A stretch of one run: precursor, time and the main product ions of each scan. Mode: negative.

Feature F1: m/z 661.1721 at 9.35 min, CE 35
<mz>571.173 512.160 570.171 527.184 603.163 511.156 526.178 571.215</mz>
<intensity>1.00 0.12 0.06 0.06 0.03 0.02 0.02 0.01</intensity>

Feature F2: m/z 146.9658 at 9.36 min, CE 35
<mz>61.988 102.931 99.925 102.937 79.053 58.006</mz>
<intensity>1.00 0.40 0.08 0.07 0.07 0.06</intensity>

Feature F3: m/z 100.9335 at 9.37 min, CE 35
<mz>100.933 82.334 96.045 90.532 54.706 85.451 88.222</mz>
<intensity>1.00 0.53 0.52 0.50 0.50 0.47 0.47</intensity>

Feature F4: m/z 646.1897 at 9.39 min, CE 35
<mz>570.170 511.157 526.181 646.187 602.159 496.135 614.161 570.213 510.148 525.172</mz>
<intensity>1.00 0.17 0.09 0.08 0.04 0.02 0.02 0.01 0.01 0.01</intensity>

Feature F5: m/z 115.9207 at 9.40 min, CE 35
<mz>99.925 115.920 83.930</mz>
<intensity>1.00 0.87 0.02</intensity>

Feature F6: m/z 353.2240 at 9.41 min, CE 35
<mz>317.211 235.133 273.224 335.223 191.143 113.097 271.206 223.133 109.065 219.175</mz>
<intensity>1.00 0.35 0.23 0.13 0.09 0.07 0.06 0.05 0.05 0.05</intensity>

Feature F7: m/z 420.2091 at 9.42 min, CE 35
<mz>374.243 356.191 272.209 316.199 338.181 334.209 190.131 230.087 229.084 352.220</mz>
<intensity>1.00 0.51 0.29 0.21 0.15 0.14 0.10 0.09 0.09 0.07</intensity>

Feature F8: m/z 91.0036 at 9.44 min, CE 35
<mz>51.976 67.163 52.444 70.787</mz>
<intensity>1.00 0.98 0.93 0.91</intensity>

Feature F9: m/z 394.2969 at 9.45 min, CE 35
<mz>326.186 173.464 173.473 199.710 60.313 158.535 135.597 118.187 74.462 84.496</mz>
<intensity>1.00 0.39 0.16 0.09 0.08 0.08 0.08 0.08 0.08 0.07</intensity>

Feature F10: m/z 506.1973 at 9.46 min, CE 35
<mz>100.933 130.944 115.920 309.279</mz>
<intensity>1.00 0.54 0.02 0.02</intensity>

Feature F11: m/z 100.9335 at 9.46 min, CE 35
<mz>100.933 83.931 96.003</mz>
<intensity>1.00 0.41 0.39</intensity>

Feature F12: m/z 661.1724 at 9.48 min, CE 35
<mz>571.173 512.160 527.184 570.170 603.163 511.156 585.157 526.180 285.206 499.153</mz>
<intensity>1.00 0.12 0.06 0.05 0.04 0.02 0.02 0.02 0.01 0.01</intensity>

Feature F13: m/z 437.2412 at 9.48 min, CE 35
<mz>61.988 191.068 152.995 169.086 217.083</mz>
<intensity>1.00 0.04 0.03 0.02 0.01</intensity>

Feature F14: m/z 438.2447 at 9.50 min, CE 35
<mz>61.988 62.985 152.995 396.994 191.068 75.891</mz>
<intensity>1.00 0.02 0.02 0.01 0.01 0.01</intensity>

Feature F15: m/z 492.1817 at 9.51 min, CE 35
<mz>116.928 99.925</mz>
<intensity>1.00 0.03</intensity>

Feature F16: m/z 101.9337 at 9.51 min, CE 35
<mz>64.613 100.283 92.176 70.633 64.253 51.409 50.060 51.502</mz>
<intensity>1.00 0.94 0.89 0.87 0.85 0.79 0.75 0.70</intensity>

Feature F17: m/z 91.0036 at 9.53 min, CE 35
<mz>73.534 69.081 83.908 52.897 79.598 74.605</mz>
<intensity>1.00 0.98 0.75 0.73 0.70 0.70</intensity>

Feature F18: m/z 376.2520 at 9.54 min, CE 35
<mz>376.250 330.047 96.992 310.040 232.012 105.017 212.006 175.020 155.014 329.045</mz>
<intensity>1.00 0.28 0.07 0.07 0.05 0.04 0.04 0.03 0.03 0.03</intensity>

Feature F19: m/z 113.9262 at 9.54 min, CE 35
<mz>97.931 113.926 67.520 72.451 50.765 78.236 83.601 54.278</mz>
<intensity>1.00 0.83 0.11 0.10 0.09 0.08 0.08 0.07</intensity>

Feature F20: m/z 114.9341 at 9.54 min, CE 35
<mz>97.931 114.933 68.029 75.979</mz>
<intensity>1.00 0.69 0.13 0.09</intensity>

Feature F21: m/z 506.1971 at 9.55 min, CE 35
<mz>100.933 130.944 115.920 309.279</mz>
<intensity>1.00 0.59 0.10 0.04</intensity>

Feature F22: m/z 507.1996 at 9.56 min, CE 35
<mz>100.933 130.944 101.933 131.943 310.282 279.232 309.279 115.920</mz>
<intensity>1.00 0.51 0.44 0.23 0.03 0.03 0.01 0.01</intensity>

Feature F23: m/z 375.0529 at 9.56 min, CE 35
<mz>329.046 96.992 231.012 309.040 155.014 175.020 105.017 211.005 152.984 232.108</mz>
<intensity>1.00 0.24 0.21 0.18 0.17 0.14 0.14 0.14 0.13 0.10</intensity>

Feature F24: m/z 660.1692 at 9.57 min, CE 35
<mz>570.170 511.157 526.181 100.933 602.161 130.943 525.173 498.149</mz>
<intensity>1.00 0.12 0.07 0.03 0.03 0.01 0.01 0.01</intensity>

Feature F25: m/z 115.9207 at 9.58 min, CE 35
<mz>99.925 115.920 83.930</mz>
<intensity>1.00 0.87 0.02</intensity>

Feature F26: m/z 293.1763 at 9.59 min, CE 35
<mz>221.154 236.105 220.146 192.115 293.175 205.123 177.091 218.094</mz>
<intensity>1.00 0.65 0.45 0.06 0.06 0.05 0.04 0.02</intensity>

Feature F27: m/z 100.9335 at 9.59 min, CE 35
<mz>100.933 65.191 88.478 92.987 64.166 51.642 79.331 88.115 55.776 53.092</mz>
<intensity>1.00 0.68 0.65 0.60 0.59 0.58 0.58 0.56 0.56 0.55</intensity>

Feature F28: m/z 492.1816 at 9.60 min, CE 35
<mz>116.928 99.925</mz>
<intensity>1.00 0.03</intensity>

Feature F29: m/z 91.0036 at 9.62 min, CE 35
<mz>78.220 64.257 80.045 75.377 59.125</mz>
<intensity>1.00 0.95 0.93 0.92 0.90</intensity>

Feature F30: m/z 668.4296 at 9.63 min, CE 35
<mz>100.933 236.104 221.154 293.175 130.944 220.146 115.920 193.159 71.013 192.114</mz>
<intensity>1.00 0.63 0.55 0.55 0.49 0.15 0.02 0.02 0.01 0.01</intensity>

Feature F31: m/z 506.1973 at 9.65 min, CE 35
<mz>100.933 130.944 309.279 115.920</mz>
<intensity>1.00 0.54 0.12 0.02</intensity>

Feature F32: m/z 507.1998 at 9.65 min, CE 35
<mz>100.933 130.944 101.933 131.943 310.282 279.232 309.279 115.920 99.925</mz>
<intensity>1.00 0.49 0.44 0.23 0.09 0.06 0.03 0.02 0.01</intensity>

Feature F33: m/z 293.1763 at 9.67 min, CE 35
<mz>221.154 236.104 220.146 193.159 293.175 192.115 136.089 249.185 205.123 177.091</mz>
<intensity>1.00 0.66 0.45 0.27 0.16 0.14 0.11 0.10 0.05 0.04</intensity>

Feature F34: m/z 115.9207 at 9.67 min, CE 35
<mz>99.925 115.920 83.930</mz>
<intensity>1.00 0.85 0.02</intensity>

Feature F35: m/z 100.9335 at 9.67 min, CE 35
<mz>100.933 52.971 73.949</mz>
<intensity>1.00 0.65 0.64</intensity>

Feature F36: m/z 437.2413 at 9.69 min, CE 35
<mz>61.988 152.995 78.959 255.232 365.209 419.195 343.225 383.218 269.247 311.166</mz>
<intensity>1.00 0.63 0.21 0.21 0.17 0.12 0.08 0.08 0.06 0.05</intensity>

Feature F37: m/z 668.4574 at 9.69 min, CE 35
<mz>100.933 130.944 293.175 236.105 221.154 115.920 220.146</mz>
<intensity>1.00 0.54 0.06 0.06 0.05 0.02 0.01</intensity>

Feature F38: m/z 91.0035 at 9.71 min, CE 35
<mz>81.487 55.695 60.092 61.692</mz>
<intensity>1.00 0.71 0.69 0.64</intensity>

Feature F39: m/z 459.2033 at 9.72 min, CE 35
<mz>255.232 311.168 391.223 61.988 152.995 84.008 277.180 187.133 269.212 116.928</mz>
<intensity>1.00 0.47 0.37 0.32 0.29 0.24 0.23 0.14 0.14 0.14</intensity>

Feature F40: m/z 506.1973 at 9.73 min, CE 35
<mz>100.933 130.944 309.279 115.920</mz>
<intensity>1.00 0.52 0.22 0.02</intensity>

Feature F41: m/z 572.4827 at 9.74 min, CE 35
<mz>572.480 152.995 256.236 255.232 241.011 78.958 512.350 284.267 242.014 100.933</mz>
<intensity>1.00 0.89 0.74 0.47 0.36 0.24 0.18 0.17 0.16 0.15</intensity>

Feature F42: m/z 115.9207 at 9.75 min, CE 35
<mz>99.925 115.920 83.930</mz>
<intensity>1.00 0.89 0.02</intensity>

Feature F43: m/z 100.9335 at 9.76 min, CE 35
<mz>100.933 52.811 93.438 96.573 52.142</mz>
<intensity>1.00 0.72 0.71 0.70 0.63</intensity>

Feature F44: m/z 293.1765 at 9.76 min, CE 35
<mz>221.154 236.104 220.146 293.177 96.960 261.149 193.159 192.115 205.123 177.091</mz>
<intensity>1.00 0.66 0.45 0.22 0.12 0.11 0.09 0.08 0.05 0.04</intensity>

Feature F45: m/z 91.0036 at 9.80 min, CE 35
<mz>58.341 75.174</mz>
<intensity>1.00 0.96</intensity>

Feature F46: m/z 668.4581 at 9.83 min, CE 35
<mz>100.933 130.944 115.920</mz>
<intensity>1.00 0.55 0.02</intensity>

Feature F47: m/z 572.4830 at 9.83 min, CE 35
<mz>572.479 256.236 152.995 255.233 100.933 130.943 241.011 78.958 396.865 316.051</mz>
<intensity>1.00 0.85 0.85 0.46 0.35 0.32 0.23 0.21 0.11 0.10</intensity>

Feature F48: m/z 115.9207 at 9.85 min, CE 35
<mz>99.925 115.920 83.930</mz>
<intensity>1.00 0.94 0.03</intensity>

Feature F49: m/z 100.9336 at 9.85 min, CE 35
<mz>100.933 64.096 58.001 52.057 55.975</mz>
<intensity>1.00 0.78 0.77 0.76 0.72</intensity>

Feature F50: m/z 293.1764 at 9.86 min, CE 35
<mz>221.154 236.104 293.177 220.146 96.960 193.159 192.115 249.185 205.123 136.089</mz>
<intensity>1.00 0.66 0.54 0.42 0.33 0.11 0.10 0.06 0.05 0.05</intensity>

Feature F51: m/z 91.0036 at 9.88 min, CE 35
<mz>51.671 77.188 50.357 50.156</mz>
<intensity>1.00 1.00 0.95 0.95</intensity>

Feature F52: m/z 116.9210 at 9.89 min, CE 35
<mz>99.925 100.925 73.029</mz>
<intensity>1.00 0.12 0.02</intensity>

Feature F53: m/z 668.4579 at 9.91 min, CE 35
<mz>100.933 130.944 115.920</mz>
<intensity>1.00 0.54 0.02</intensity>

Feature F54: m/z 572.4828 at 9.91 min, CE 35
<mz>572.479 152.995 256.235 255.232 241.011 78.958 100.933 485.266 129.028 153.998</mz>
<intensity>1.00 0.78 0.55 0.32 0.19 0.17 0.10 0.06 0.06 0.06</intensity>

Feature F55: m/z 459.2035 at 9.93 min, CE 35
<mz>255.232 116.928 277.179 311.167 152.995 391.222 148.808 148.820 331.375 103.921</mz>
<intensity>1.00 0.70 0.55 0.44 0.39 0.26 0.13 0.12 0.12 0.11</intensity>

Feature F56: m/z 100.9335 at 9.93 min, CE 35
<mz>100.933 58.924 50.921</mz>
<intensity>1.00 0.74 0.61</intensity>

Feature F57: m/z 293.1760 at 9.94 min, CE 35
<mz>293.178 221.154 236.105 96.960 220.146 193.159 192.115 249.185 136.089 79.957</mz>
<intensity>1.00 0.87 0.61 0.53 0.46 0.25 0.14 0.13 0.11 0.07</intensity>

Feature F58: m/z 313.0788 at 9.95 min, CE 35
<mz>91.022 185.007 74.990 93.001 269.002 184.014 185.016 297.046 183.011 186.015</mz>
<intensity>1.00 0.41 0.35 0.12 0.08 0.07 0.06 0.06 0.05 0.05</intensity>

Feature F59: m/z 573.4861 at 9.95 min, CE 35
<mz>573.486 152.995 255.232 96.959 256.235 131.078 64.071 521.778 272.302</mz>
<intensity>1.00 0.45 0.27 0.15 0.14 0.12 0.12 0.12 0.11</intensity>

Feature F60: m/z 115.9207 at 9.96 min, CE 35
<mz>99.925 115.920 83.930</mz>
<intensity>1.00 0.88 0.02</intensity>

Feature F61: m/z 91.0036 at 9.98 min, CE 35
<mz>57.725 54.341</mz>
<intensity>1.00 0.87</intensity>

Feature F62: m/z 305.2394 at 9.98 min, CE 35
<mz>305.238 261.249 277.180 233.155 79.957 205.160 91.110</mz>
<intensity>1.00 0.14 0.08 0.04 0.03 0.03 0.02</intensity>

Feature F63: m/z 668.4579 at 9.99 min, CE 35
<mz>100.933 130.944 115.920</mz>
<intensity>1.00 0.55 0.02</intensity>

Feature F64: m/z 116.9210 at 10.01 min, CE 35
<mz>99.925 100.925 73.029</mz>
<intensity>1.00 0.11 0.01</intensity>

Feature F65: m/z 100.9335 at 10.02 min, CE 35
<mz>67.938 86.765 51.135 71.237</mz>
<intensity>1.00 0.94 0.93 0.84</intensity>

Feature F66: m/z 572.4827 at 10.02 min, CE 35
<mz>572.480 152.995 256.235 255.232 241.011 78.958 242.014 96.969 295.983 536.504</mz>
<intensity>1.00 0.49 0.42 0.28 0.17 0.14 0.07 0.06 0.05 0.05</intensity>

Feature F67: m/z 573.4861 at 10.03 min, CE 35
<mz>573.486 152.995 255.232 78.958 233.102 400.763 486.264 100.933 183.936 475.150</mz>
<intensity>1.00 0.35 0.26 0.25 0.20 0.18 0.18 0.18 0.17 0.16</intensity>

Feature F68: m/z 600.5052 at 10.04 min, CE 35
<mz>61.988 554.514 152.995 284.267 283.263 78.959 241.011 255.232 267.232 298.274</mz>
<intensity>1.00 0.29 0.21 0.19 0.09 0.07 0.06 0.05 0.05 0.05</intensity>

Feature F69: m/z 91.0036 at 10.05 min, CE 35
<mz>74.573 86.885 54.972</mz>
<intensity>1.00 0.88 0.73</intensity>

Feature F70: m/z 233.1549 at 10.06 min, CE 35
<mz>233.154 217.122</mz>
<intensity>1.00 0.01</intensity>

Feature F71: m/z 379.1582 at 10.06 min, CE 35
<mz>311.168 379.157 116.928 99.925 100.933 183.011 84.938 96.960 235.133 361.147</mz>
<intensity>1.00 0.33 0.30 0.13 0.09 0.09 0.06 0.04 0.04 0.03</intensity>

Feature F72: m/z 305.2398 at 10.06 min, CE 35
<mz>305.238 147.917 261.248 298.373 60.053 52.007</mz>
<intensity>1.00 0.11 0.10 0.09 0.09 0.08</intensity>

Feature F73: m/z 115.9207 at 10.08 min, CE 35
<mz>99.925 115.920 83.930</mz>
<intensity>1.00 0.85 0.03</intensity>

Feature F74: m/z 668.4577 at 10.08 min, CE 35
<mz>100.933 130.944 115.920</mz>
<intensity>1.00 0.55 0.02</intensity>

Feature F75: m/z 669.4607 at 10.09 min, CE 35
<mz>100.933 130.944 101.933 131.943 115.920</mz>
<intensity>1.00 0.47 0.28 0.14 0.02</intensity>

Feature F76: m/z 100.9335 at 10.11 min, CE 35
<mz>70.006 100.933 96.183 51.234 80.416 88.546 78.968 92.578 60.258 73.614</mz>
<intensity>1.00 0.96 0.94 0.93 0.90 0.87 0.86 0.82 0.81 0.79</intensity>

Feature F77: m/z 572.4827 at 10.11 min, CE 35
<mz>572.480 152.995 256.236 255.232 241.010 78.958 242.014 315.048 79.873 100.933</mz>
<intensity>1.00 0.53 0.46 0.28 0.19 0.17 0.08 0.07 0.05 0.05</intensity>

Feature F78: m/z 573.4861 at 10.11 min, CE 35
<mz>573.484 152.995 96.959 168.925 459.246 198.971 257.237 102.978</mz>
<intensity>1.00 0.41 0.13 0.12 0.12 0.11 0.11 0.10</intensity>

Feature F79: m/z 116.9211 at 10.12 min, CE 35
<mz>99.925 100.925</mz>
<intensity>1.00 0.11</intensity>

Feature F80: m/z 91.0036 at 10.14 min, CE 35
<mz>73.861 59.573 59.924</mz>
<intensity>1.00 0.96 0.90</intensity>

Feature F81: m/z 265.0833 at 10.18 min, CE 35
<mz>96.960 78.959 265.082 222.076 79.957 233.056 190.050 106.926 181.063 112.985</mz>
<intensity>1.00 0.36 0.33 0.11 0.03 0.02 0.02 0.02 0.02 0.02</intensity>

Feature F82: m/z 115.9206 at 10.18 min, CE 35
<mz>99.925 115.920 83.930</mz>
<intensity>1.00 0.89 0.01</intensity>

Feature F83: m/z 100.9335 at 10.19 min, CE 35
<mz>87.397 100.933 59.318 83.546 90.534 58.141 74.954 76.796 76.084 51.787</mz>
<intensity>1.00 0.95 0.90 0.86 0.82 0.77 0.77 0.73 0.73 0.71</intensity>

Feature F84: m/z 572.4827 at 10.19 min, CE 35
<mz>572.479 152.995 256.235 255.232 241.011 78.958 315.047 153.998 316.051 496.152</mz>
<intensity>1.00 0.51 0.44 0.20 0.18 0.17 0.07 0.05 0.05 0.05</intensity>

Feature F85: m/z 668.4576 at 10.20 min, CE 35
<mz>100.933 130.944 115.920</mz>
<intensity>1.00 0.53 0.02</intensity>

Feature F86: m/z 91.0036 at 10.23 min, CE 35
<mz>80.209 54.404 66.994 51.361 79.128 70.552 73.059</mz>
<intensity>1.00 0.85 0.77 0.75 0.74 0.72 0.69</intensity>

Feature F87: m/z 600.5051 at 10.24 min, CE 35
<mz>61.988 554.513 152.995 284.267 78.959 283.264 241.011 267.232 298.274 310.273</mz>
<intensity>1.00 0.41 0.28 0.22 0.11 0.10 0.10 0.08 0.07 0.06</intensity>

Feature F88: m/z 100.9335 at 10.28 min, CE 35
<mz>100.933 95.599 51.369 76.636 61.970 91.533 50.765</mz>
<intensity>1.00 0.76 0.76 0.75 0.71 0.71 0.62</intensity>

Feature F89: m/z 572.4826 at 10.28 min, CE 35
<mz>572.479 152.995 255.232 256.235 241.011 78.958 536.502 315.047 425.305 467.538</mz>
<intensity>1.00 0.44 0.33 0.31 0.16 0.15 0.10 0.05 0.05 0.04</intensity>

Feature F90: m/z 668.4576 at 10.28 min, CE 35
<mz>100.933 130.944 115.920</mz>
<intensity>1.00 0.55 0.02</intensity>

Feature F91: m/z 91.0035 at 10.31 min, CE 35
<mz>62.355</mz>
<intensity>1.00</intensity>

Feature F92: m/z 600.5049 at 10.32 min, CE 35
<mz>61.988 554.513 152.995 284.267 78.959 283.263 241.011 310.274 298.274 255.232</mz>
<intensity>1.00 0.38 0.26 0.20 0.11 0.09 0.08 0.08 0.07 0.06</intensity>

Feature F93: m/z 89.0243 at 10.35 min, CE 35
<mz>89.024 69.346</mz>
<intensity>1.00 0.11</intensity>

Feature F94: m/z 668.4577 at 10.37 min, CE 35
<mz>100.933 130.944 115.920</mz>
<intensity>1.00 0.51 0.02</intensity>

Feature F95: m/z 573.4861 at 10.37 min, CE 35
<mz>573.486 152.995 78.958 504.336 196.181 56.928 444.999 175.070 230.893 106.140</mz>
<intensity>1.00 0.48 0.18 0.15 0.12 0.12 0.12 0.12 0.12 0.11</intensity>

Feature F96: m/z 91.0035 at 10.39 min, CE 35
<mz>50.073 66.223 67.514 59.422</mz>
<intensity>1.00 0.96 0.88 0.87</intensity>

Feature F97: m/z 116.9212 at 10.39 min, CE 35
<mz>99.925 100.925 73.029</mz>
<intensity>1.00 0.08 0.01</intensity>

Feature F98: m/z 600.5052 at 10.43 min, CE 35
<mz>61.988 554.513 152.995 284.267 283.263 78.959 241.011 298.274 267.232 255.232</mz>
<intensity>1.00 0.37 0.32 0.23 0.12 0.12 0.11 0.07 0.07 0.06</intensity>

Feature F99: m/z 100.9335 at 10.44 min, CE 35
<mz>76.488 58.873 57.057 100.933 85.896 64.245 53.572</mz>
<intensity>1.00 0.97 0.97 0.95 0.93 0.90 0.87</intensity>

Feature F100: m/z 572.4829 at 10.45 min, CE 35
<mz>572.480 152.995 256.235 255.232 241.011 78.958 315.048 242.014 153.998 74.034</mz>
<intensity>1.00 0.47 0.30 0.21 0.20 0.17 0.07 0.07 0.06 0.05</intensity>

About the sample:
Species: Homo sapiens
Acquired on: Thermo Fusion Tribrid Orbitrap
Clinical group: ulcerative colitis
Treatment: after FMT-AID
Material: colon biopsy
Sample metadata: factor: Post-FMT; chromatography: Reversed phase; ACQUITY UPLC CSH C18 (100 x 1 mm, 1.7 um); sample source: Biopsy
Data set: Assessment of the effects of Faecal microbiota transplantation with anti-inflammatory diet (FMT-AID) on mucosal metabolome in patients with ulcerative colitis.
